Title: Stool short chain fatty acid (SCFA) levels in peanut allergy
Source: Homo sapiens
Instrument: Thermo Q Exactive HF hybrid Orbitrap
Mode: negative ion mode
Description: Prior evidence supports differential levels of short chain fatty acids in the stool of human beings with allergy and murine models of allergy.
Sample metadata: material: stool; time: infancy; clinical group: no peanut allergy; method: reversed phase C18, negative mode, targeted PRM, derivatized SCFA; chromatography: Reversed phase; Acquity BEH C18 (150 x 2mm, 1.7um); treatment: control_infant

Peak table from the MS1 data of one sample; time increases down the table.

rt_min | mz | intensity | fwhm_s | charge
7.73 | 417.0015 | 6.1e3 | 29 | -
7.73 | 243.0096 | 5.3e3 | 8 | -
7.73 | 202.9972 | 5.2e3 | 8 | -
7.74 | 233.0245 | 5.1e3 | 3 | -
7.74 | 172.9292 | 5.1e3 | 3 | -
7.74 | 332.9227 | 5.8e3 | 6 | -
7.74 | 168.9805 | 5.7e3 | 6 | -
7.74 | 488.8297 | 5.7e3 | 16 | -
7.74 | 155.0119 | 5.1e3 | 2 | -
7.74 | 207.9845 | 7.9e3 | 12 | -
7.74 | 207.0085 | 5.9e3 | 5 | -
7.74 | 260.0049 | 5.7e3 | 3 | -
7.75 | 193.0504 | 7.4e3 | 6 | -
7.75 | 252.9945 | 5.9e3 | 9 | -
7.75 | 242.8750 | 5.6e3 | 7 | -
7.75 | 221.8425 | 7.0e3 | 29 | -
7.75 | 395.0356 | 6.1e3 | 32 | -
7.75 | 174.8286 | 5.5e3 | 2 | -
7.76 | 183.0071 | 5.3e3 | 6 | -
7.76 | 293.0064 | 5.2e3 | 5 | -
7.76 | 168.9233 | 5.1e3 | 19 | -
7.76 | 213.8731 | 6.9e3 | 29 | -
7.76 | 202.9936 | 5.7e3 | 4 | -
7.77 | 266.9254 | 6.3e3 | 3 | -
7.77 | 179.0709 | 5.5e3 | 8 | -
7.77 | 235.9906 | 1.8e4 | 10 | -
7.77 | 333.9140 | 5.6e3 | 2 | -
7.77 | 193.9319 | 9.4e3 | 67 | -
7.77 | 188.9328 | 8.7e3 | 67 | -
7.77 | 185.9685 | 7.6e3 | 2 | -
7.77 | 185.0064 | 6.2e3 | 15 | -
7.78 | 320.9043 | 6.4e3 | 14 | -
7.78 | 314.8514 | 6.7e3 | 10 | -
7.78 | 226.9008 | 6.7e3 | 15 | -
7.78 | 231.0089 | 6.1e3 | 22 | -
7.79 | 214.0486 | 5.4e3 | 3 | -
7.79 | 207.0085 | 5.4e3 | 3 | -
7.79 | 391.0024 | 5.1e3 | 7 | -
7.80 | 369.0000 | 5.7e3 | 16 | -
7.80 | 189.1129 | 2.0e4 | 26 | -
7.80 | 318.8756 | 7.3e3 | 13 | -
7.80 | 329.0073 | 5.9e3 | 12 | -
7.80 | 251.8226 | 5.9e3 | 20 | -
7.80 | 172.9292 | 5.4e3 | 3 | -
7.81 | 302.1826 | 9.2e3 | 3 | -
7.81 | 155.8650 | 5.4e3 | 10 | -
7.81 | 295.8823 | 6.3e3 | 8 | -
7.81 | 315.0954 | 5.7e3 | 1 | -
7.81 | 185.0064 | 5.1e3 | 4 | -
7.82 | 190.9932 | 9.0e3 | 1 | -
7.82 | 384.9951 | 6.1e3 | 8 | -
7.82 | 287.9133 | 5.2e3 | 10 | -
7.83 | 268.9860 | 1.6e4 | 25 | -
7.83 | 274.0841 | 7.4e3 | 3 | -
7.83 | 314.8514 | 5.4e3 | 8 | -
7.83 | 323.9099 | 6.0e3 | 3 | -
7.83 | 305.9184 | 5.9e3 | 17 | -
7.84 | 194.9056 | 9.5e3 | 64 | -
7.84 | 266.9904 | 5.7e3 | 16 | -
7.84 | 277.9955 | 6.3e3 | 13 | -
7.84 | 260.0049 | 5.5e3 | 3 | -
7.85 | 164.9283 | 8.8e3 | 3 | -
7.85 | 170.9870 | 1.3e4 | 11 | -
7.85 | 154.9898 | 5.5e3 | 3 | -
7.86 | 171.1022 | 2.2e4 | 27 | -
7.86 | 235.9926 | 1.1e4 | 4 | -
7.86 | 309.8802 | 5.3e3 | 11 | -
7.86 | 256.9858 | 8.7e3 | 18 | -
7.86 | 329.9558 | 8.2e3 | 11 | -
7.86 | 193.9265 | 7.7e3 | 65 | -
7.86 | 308.1451 | 7.0e3 | 3 | -
7.86 | 331.9528 | 5.6e3 | 10 | -
7.87 | 228.9030 | 9.6e3 | 65 | -
7.87 | 211.9925 | 5.8e3 | 2 | -
7.87 | 172.9292 | 5.7e3 | 4 | -
7.87 | 347.0344 | 5.7e3 | 5 | -
7.87 | 177.8650 | 5.5e3 | 8 | -
7.87 | 255.9223 | 5.2e3 | 2 | -
7.87 | 218.9886 | 1.2e4 | 4 | -
7.87 | 207.8779 | 7.4e3 | 11 | -
7.87 | 326.9892 | 6.9e3 | 33 | -
7.88 | 273.0636 | 2.0e4 | 3 | -
7.88 | 235.8619 | 1.8e4 | 11 | -
7.88 | 174.9983 | 7.6e3 | 4 | -
7.88 | 370.8872 | 7.0e3 | 14 | -
7.88 | 256.8468 | 6.8e3 | 7 | -
7.88 | 160.9822 | 5.6e3 | 2 | -
7.88 | 321.9122 | 5.1e3 | 5 | -
7.89 | 175.0183 | 6.0e3 | 8 | -
7.89 | 212.9108 | 5.9e3 | 12 | -
7.89 | 223.0952 | 8.5e3 | 3 | -
7.89 | 317.0235 | 5.7e3 | 9 | -
7.90 | 174.9145 | 9.1e3 | 11 | -
7.90 | 190.9930 | 1.0e4 | 2 | -
7.90 | 164.9283 | 9.9e3 | 3 | -
7.90 | 335.0144 | 5.6e3 | 8 | -
7.91 | 322.9983 | 7.6e3 | 4 | -
7.91 | 289.9374 | 5.8e3 | 3 | -
7.91 | 269.0260 | 5.2e3 | 2 | -
7.92 | 190.9934 | 1.1e4 | 4 | -
